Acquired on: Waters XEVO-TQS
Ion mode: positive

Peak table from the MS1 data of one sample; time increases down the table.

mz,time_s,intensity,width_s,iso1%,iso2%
281.886,765,7.5e6,60,-,-
281.634,765,6.5e6,80,-,-
281.760,765,6.0e6,100,-,-
281.507,765,5.1e6,20,-,-
245.146,765,3.2e6,24,-,-
280.562,765,2.9e6,36,-,-
319.444,765,2.6e6,10,-,-
274.828,765,2.6e6,14,-,-
319.633,765,2.6e6,12,-,-
353.220,765,2.4e6,16,-,-
249.053,765,2.3e6,30,-,-
281.823,767,7.6e6,44,-,-
282.075,767,7.4e6,40,-,-
282.201,767,6.7e6,132,-,-
282.012,767,6.6e6,72,-,-
282.327,767,6.1e6,64,-,-
251.952,767,5.8e6,28,-,-
262.980,767,5.7e6,28,50,-
316.923,767,5.4e6,98,-,-
317.175,767,5.2e6,98,-,-
282.390,767,5.1e6,68,-,-
281.570,767,5.0e6,76,-,-
316.608,767,4.8e6,86,-,-
251.700,767,4.8e6,48,-,-
262.665,767,4.7e6,42,-,-
251.826,767,4.7e6,54,-,-
263.358,767,4.3e6,26,-,-
264.114,767,4.0e6,46,-,-
316.545,767,4.0e6,68,-,-
262.602,767,3.8e6,46,-,-
263.925,767,3.8e6,24,-,-
263.862,767,3.7e6,40,-,-
262.539,767,3.6e6,44,-,-
227.941,767,3.6e6,20,-,-
264.303,767,3.6e6,30,-,-
228.067,767,3.4e6,54,-,-
317.364,767,3.3e6,40,-,-
244.704,767,3.2e6,30,-,-
274.891,767,2.9e6,30,-,-
227.815,767,2.8e6,22,-,-
